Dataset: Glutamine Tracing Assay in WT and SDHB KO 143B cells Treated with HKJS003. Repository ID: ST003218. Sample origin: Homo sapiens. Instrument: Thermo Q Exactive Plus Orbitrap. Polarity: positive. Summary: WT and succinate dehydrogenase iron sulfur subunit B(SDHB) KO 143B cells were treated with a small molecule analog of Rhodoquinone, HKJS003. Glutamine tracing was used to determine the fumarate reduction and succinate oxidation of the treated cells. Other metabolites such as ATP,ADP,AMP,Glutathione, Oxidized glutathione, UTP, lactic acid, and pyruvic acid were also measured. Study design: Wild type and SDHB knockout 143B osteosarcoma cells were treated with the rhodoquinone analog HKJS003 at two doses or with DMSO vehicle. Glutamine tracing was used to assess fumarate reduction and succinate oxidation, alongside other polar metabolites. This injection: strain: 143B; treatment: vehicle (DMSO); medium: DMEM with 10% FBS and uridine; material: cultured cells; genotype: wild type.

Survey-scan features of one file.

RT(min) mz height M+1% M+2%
6.46 373.138 6.6e4 - -
6.46 175.023 6.1e4 - -
6.46 475.321 5.1e4 - -
6.46 121.101 4.7e4 - -
6.46 222.098 4.3e4 - -
6.46 183.113 3.7e4 - -
6.46 126.055 3.7e4 - -
6.46 161.096 3.4e4 - -
6.48 140.068 1.8e5 - -
6.48 194.103 1.3e5 - -
6.48 418.178 9.0e4 - -
6.48 196.064 8.8e4 - -
6.48 257.057 7.7e4 - -
6.48 356.218 6.8e4 - -
6.48 203.077 6.5e4 - -
6.48 260.053 6.2e4 - -
6.48 199.133 6.2e4 - -
6.48 167.093 5.4e4 - -
6.48 166.072 5.1e4 - -
6.48 261.145 4.9e4 - -
6.48 176.092 4.6e4 - -
6.48 252.144 4.5e4 - -
6.48 186.076 4.5e4 - -
6.48 178.159 4.3e4 - -
6.48 97.065 4.2e4 - -
6.48 221.092 4.1e4 - -
6.51 222.108 2.4e5 - -
6.51 298.161 2.4e5 - -
6.51 320.143 1.7e5 - -
6.51 202.043 1.5e5 - -
6.51 194.085 1.5e5 - -
6.51 158.118 1.4e5 - -
6.51 374.214 1.4e5 - -
6.51 257.124 1.3e5 - -
6.51 222.117 1.2e5 - -
6.51 217.118 1.0e5 - -
6.51 198.124 8.6e4 - -
6.51 258.072 8.3e4 - -
6.51 238.086 7.6e4 - -
6.51 396.196 7.6e4 - -
6.51 163.047 7.3e4 - -
6.51 178.024 6.6e4 - -
6.51 143.118 6.0e4 - -
6.51 267.158 5.9e4 - -
6.51 293.080 5.8e4 - -
6.51 154.134 5.7e4 - -
6.51 286.238 5.6e4 - -
6.51 252.048 5.5e4 - -
6.51 87.056 5.4e4 - -
6.51 341.104 4.5e4 - -
6.51 163.075 4.1e4 - -
6.51 216.160 4.0e4 - -
6.51 152.118 3.6e4 - -
6.51 107.071 3.3e4 - -
6.53 129.103 3.5e5 - -
6.53 84.081 2.6e5 - -
6.53 291.085 1.2e5 - -
6.53 227.114 8.0e4 - -
6.53 388.342 6.7e4 - -
6.53 314.139 6.0e4 - -
6.53 315.062 5.6e4 - -
6.53 147.169 4.2e4 - -
6.53 236.164 4.0e4 - -
6.53 97.085 3.1e4 - -
6.55 118.082 3.7e5 - -
6.55 95.061 3.5e5 - -
6.55 301.111 1.6e5 - -
6.55 256.059 1.1e5 - -
6.55 313.067 9.2e4 - -
6.55 118.045 6.2e4 - -
6.55 208.133 5.8e4 - -
6.55 118.100 5.3e4 - -
6.55 212.106 5.0e4 - -
6.55 300.202 4.7e4 - -
6.55 314.064 4.7e4 - -
6.55 160.097 4.3e4 - -
6.55 78.956 3.2e4 - -
6.55 149.096 3.1e4 - -
6.58 118.094 1.0e5 - -
6.58 142.086 9.4e4 - -
6.58 270.145 6.2e4 - -
6.58 83.086 5.6e4 - -
6.58 220.170 4.6e4 - -
6.58 215.158 4.5e4 - -
6.58 155.082 4.4e4 - -
6.58 230.175 4.4e4 - -
6.58 130.166 3.5e4 - -
6.58 210.113 3.4e4 - -
6.60 307.085 4.5e4 - -
6.60 156.150 4.4e4 - -
6.63 130.154 8.9e4 - -
6.63 113.035 6.8e4 - -
6.63 89.108 6.7e4 - -
6.63 227.200 4.3e4 - -
6.63 228.123 4.2e4 - -
6.63 184.133 3.8e4 - -
6.63 108.058 3.5e4 - -
6.65 152.057 2.6e5 - -
6.65 123.091 8.6e4 - -
6.65 163.133 5.1e4 - -
6.65 536.374 4.2e4 - -
6.65 234.222 4.0e4 - -
6.68 322.055 2.1e5 - -
6.68 284.099 1.7e5 - -
6.68 260.197 1.1e5 - -
6.68 126.128 6.7e4 - -
6.68 89.060 5.0e4 - -
6.70 105.045 1.0e5 - -
6.72 225.173 1.7e5 - -
6.72 116.082 1.1e5 - -
6.72 161.032 8.0e4 - -
6.72 145.097 7.6e4 - -
6.75 156.102 2.6e5 - -
6.75 220.093 1.0e5 - -
6.75 333.172 7.9e4 - -
6.75 194.048 7.7e4 - -
6.77 163.111 3.6e5 - -
6.77 144.066 2.1e5 - -
6.77 125.082 1.2e5 - -
6.79 73.076 2.6e5 - -
6.79 124.089 2.6e5 - -
6.79 166.049 1.8e5 - -
6.79 142.123 1.7e5 - -
6.79 126.103 1.4e5 - -
6.79 241.180 9.6e4 - -
6.79 192.074 9.4e4 - -
6.79 170.089 8.3e4 - -
6.79 158.151 7.9e4 - -
6.79 164.107 7.7e4 - -
6.79 245.150 7.2e4 - -
6.82 211.105 3.7e5 - -
6.82 327.159 2.3e5 - -
6.82 163.054 1.6e5 - -
6.82 182.091 1.4e5 - -
6.82 106.053 9.8e4 - -
6.82 445.165 8.7e4 - -
6.82 209.154 8.7e4 - -
6.82 363.090 8.5e4 - -
6.82 161.104 8.4e4 - -
6.82 160.107 7.7e4 - -
6.82 203.223 6.7e4 - -
6.82 192.175 5.9e4 - -
6.82 332.175 5.8e4 - -
6.84 204.063 3.4e5 - -
6.84 143.069 2.2e5 - -
6.84 160.097 1.4e5 - -
6.84 146.154 9.2e4 - -
6.87 118.066 3.6e5 - -
6.87 223.108 1.4e5 - -
6.87 220.037 1.2e5 - -
6.87 132.081 1.1e5 - -
6.87 116.060 1.0e5 - -
6.87 142.948 8.5e4 - -
6.87 206.081 8.1e4 - -
6.87 227.079 8.1e4 - -
6.87 213.094 7.4e4 - -
6.87 112.051 6.8e4 - -
6.87 138.103 6.7e4 - -
6.87 171.090 6.4e4 - -
6.87 121.077 5.5e4 - -
6.87 230.175 4.7e4 - -
6.89 183.079 2.5e5 - -
6.89 121.065 1.9e5 - -
6.89 98.061 1.3e5 - -
6.89 191.130 9.1e4 - -
6.89 209.069 6.6e4 - -
6.89 307.065 5.9e4 - -
6.89 311.023 5.7e4 - -
6.89 241.216 5.3e4 - -
6.91 242.019 1.4e5 - -
6.91 137.060 1.2e5 - -
6.91 437.133 1.2e5 - -
6.91 129.139 1.2e5 - -
6.91 164.071 1.1e5 - -
6.91 160.076 1.1e5 - -
6.91 115.051 8.7e4 - -
6.91 242.158 8.4e4 - -
6.91 193.095 6.8e4 - -
6.91 223.169 5.3e4 - -
6.91 168.978 5.1e4 - -
6.91 109.065 4.0e4 - -
6.94 429.101 1.6e5 - -
6.94 277.089 6.8e4 - -
6.94 108.081 6.4e4 - -
6.94 133.061 6.1e4 - -
6.94 225.124 5.8e4 - -
6.94 531.408 4.4e4 - -
6.96 288.203 2.0e5 - -
6.96 150.058 6.9e4 - -
6.96 255.196 6.7e4 - -
6.99 146.081 2.4e5 - -
6.99 225.131 1.9e5 - -
6.99 286.104 9.8e4 - -
6.99 118.090 6.9e4 - -
6.99 134.064 5.9e4 - -
6.99 324.217 5.4e4 - -
6.99 306.160 4.8e4 - -
6.99 131.082 4.2e4 - -
6.99 155.082 3.8e4 - -
6.99 165.071 3.8e4 - -
7.01 122.081 3.4e5 - -
7.01 248.027 1.6e5 - -
7.01 143.082 1.2e5 - -
7.01 285.070 8.8e4 - -
7.01 343.234 8.1e4 - -
7.01 82.066 7.2e4 - -
7.01 264.001 7.1e4 - -
7.01 130.123 7.1e4 - -
7.01 150.059 6.3e4 - -
7.01 138.066 5.1e4 - -
7.01 154.134 5.0e4 - -
7.01 536.374 3.6e4 - -
7.01 708.512 3.4e4 - -
7.01 332.009 3.2e4 - -
7.01 198.113 3.2e4 - -
7.03 110.060 1.8e5 - -
7.03 154.990 9.8e4 - -
7.03 166.098 5.0e4 - -
7.03 144.175 4.0e4 - -
7.06 229.155 3.0e5 13 -
7.06 122.007 8.2e4 - -
7.06 82.014 5.8e4 - -
7.06 169.097 5.8e4 - -
7.06 120.973 5.2e4 - -
7.06 130.166 4.0e4 - -
7.06 138.055 3.9e4 - -
7.06 380.337 3.8e4 - -
7.06 202.108 3.2e4 - -
7.08 139.018 3.0e5 - -
7.08 130.154 8.4e4 - -
7.08 105.045 7.5e4 - -
7.08 186.944 6.4e4 - -
7.08 212.033 6.0e4 - -
7.08 220.170 5.3e4 - -
7.08 115.070 5.1e4 - -
7.08 120.091 4.7e4 - -
7.08 234.222 4.5e4 - -
7.08 170.081 3.9e4 - -
7.08 220.925 3.2e4 - -
7.11 157.989 2.1e5 - -
7.11 199.015 1.2e5 - -
7.11 141.051 7.8e4 - -
7.11 161.092 5.0e4 - -
7.11 150.078 4.8e4 - -
7.11 164.930 4.2e4 - -
7.11 424.363 4.0e4 - -
7.11 78.956 3.7e4 - -
7.11 137.984 3.7e4 - -
7.13 144.928 2.6e5 - -
7.13 125.038 1.5e5 - -
7.13 166.065 9.6e4 - -
7.13 158.165 7.5e4 - -
7.13 198.007 6.1e4 - -
7.13 124.044 5.1e4 - -
7.13 177.001 4.7e4 - -
7.13 220.133 4.1e4 - -
7.13 168.138 4.1e4 - -
7.13 168.946 3.8e4 - -
7.16 151.035 1.4e5 - -
7.16 158.986 1.2e5 - -
7.16 97.992 8.9e4 - -
7.16 101.071 8.6e4 - -
7.16 405.200 6.2e4 - -
7.16 146.093 6.1e4 - -
7.16 560.471 5.9e4 - -
7.16 165.068 5.4e4 - -
7.16 393.206 4.4e4 - -
7.16 344.134 3.7e4 - -
7.16 173.129 3.6e4 - -
7.16 84.056 3.2e4 - -
7.18 156.991 3.2e5 - -
7.18 177.051 8.5e4 - -
7.18 181.008 7.4e4 - -
7.18 810.133 6.4e4 - -
7.18 85.077 6.1e4 - -
7.18 158.173 4.7e4 - -
7.18 218.027 4.3e4 - -
7.18 183.169 3.9e4 - -
7.18 291.146 3.8e4 - -
7.18 172.146 3.7e4 - -
7.18 158.137 3.6e4 - -
7.18 182.118 3.5e4 - -
7.18 436.342 3.5e4 - -
7.18 314.269 3.0e4 - -
7.20 163.110 9.9e4 - -
7.20 130.164 8.8e4 - -
7.20 256.119 7.1e4 - -
7.20 118.091 6.9e4 - -
7.20 87.045 5.9e4 - -
7.20 611.185 4.5e4 - -
7.20 103.039 4.2e4 - -
7.20 126.078 3.0e4 - -
7.23 255.135 7.6e4 - -
7.23 180.102 6.3e4 - -
7.23 166.123 4.8e4 - -
7.23 337.144 3.5e4 - -
7.23 242.103 3.2e4 - -
7.23 107.086 3.1e4 - -
7.25 179.106 1.3e5 - -
7.25 178.109 1.2e5 - -
7.25 292.036 9.3e4 - -
7.25 130.154 8.6e4 - -
7.25 174.089 5.3e4 - -
7.25 215.983 4.8e4 - -
7.25 142.134 3.8e4 - -
7.25 149.060 3.6e4 - -
7.28 197.090 2.9e5 - -
7.28 80.948 2.7e5 - -
7.28 251.140 1.4e5 - -
7.28 284.197 1.2e5 - -
7.28 428.276 1.0e5 - -
7.28 257.154 7.1e4 - -
7.28 96.922 6.9e4 - -
7.28 399.250 6.9e4 - -
7.28 244.129 6.7e4 - -
7.28 219.072 5.7e4 - -
7.28 225.991 5.4e4 - -
7.28 121.975 4.7e4 - -
7.28 100.040 3.8e4 - -
7.28 205.086 3.5e4 - -
7.28 168.102 3.3e4 - -
7.28 149.082 3.2e4 - -
7.28 127.123 3.0e4 - -
7.28 198.113 2.8e4 - -
7.28 167.016 2.7e4 - -
7.30 210.017 3.0e5 - -
7.30 385.129 1.2e5 - -
7.30 416.374 1.2e5 - -
7.30 213.123 1.1e5 - -
7.30 82.945 9.1e4 - -
7.30 204.009 6.6e4 - -
7.30 100.051 6.1e4 - -
7.30 75.027 5.9e4 - -
7.30 133.086 4.5e4 - -
7.30 256.157 4.5e4 - -
7.30 243.109 4.5e4 - -
7.30 296.975 4.4e4 - -
7.30 168.113 4.0e4 - -
7.30 216.160 3.6e4 - -
7.30 536.373 3.5e4 - -
7.30 164.144 3.2e4 - -
7.32 274.187 3.0e5 14 -
7.32 198.089 1.8e5 - -
7.32 87.092 1.1e5 - -
7.32 174.149 7.7e4 - -
7.32 280.043 6.5e4 - -
7.32 247.129 6.2e4 - -
7.32 234.185 4.9e4 - -
7.32 267.976 3.8e4 - -
7.32 127.050 3.1e4 - -
7.35 117.068 7.4e4 - -
7.35 180.087 6.7e4 - -
7.35 414.178 6.5e4 - -
7.35 388.342 6.2e4 - -
7.35 216.981 5.6e4 - -
7.35 131.165 4.5e4 - -
7.35 280.163 4.0e4 - -
7.35 188.129 4.0e4 - -
7.35 155.107 3.1e4 - -
7.37 286.130 2.0e5 - -
7.37 105.045 9.1e4 - -
7.37 147.022 8.4e4 - -
7.37 253.143 6.8e4 - -
7.37 151.087 6.6e4 - -
7.37 150.128 5.0e4 - -
7.37 72.045 4.2e4 - -
7.37 313.176 4.0e4 - -
7.37 236.164 3.8e4 - -
7.37 171.102 3.6e4 - -
7.37 145.050 3.4e4 - -
7.37 550.629 2.9e4 - -
7.37 166.117 2.7e4 - -
7.40 291.022 2.0e5 - -
7.40 277.089 1.4e5 - -
7.40 203.103 1.3e5 - -
7.40 344.091 1.0e5 - -
7.40 182.033 9.7e4 - -
7.40 212.084 8.6e4 - -
7.40 224.113 7.8e4 - -
7.40 289.049 5.4e4 - -
7.40 101.060 3.8e4 - -
7.40 209.117 3.6e4 - -
7.40 383.218 3.3e4 - -
7.40 210.113 3.1e4 - -
7.40 289.274 2.8e4 - -
7.42 148.097 2.3e5 - -
7.42 300.165 2.1e5 - -
7.42 292.116 1.1e5 - -
7.42 143.045 9.2e4 - -
7.42 246.181 9.0e4 - -
7.42 212.104 8.6e4 - -
7.42 213.094 7.3e4 - -
7.42 209.104 6.5e4 - -
7.42 97.040 6.2e4 - -
7.42 141.006 5.5e4 - -
7.42 85.029 4.9e4 - -
7.42 380.112 4.7e4 - -
7.42 147.077 4.3e4 - -
7.42 251.201 3.7e4 - -
7.42 368.425 2.9e4 - -
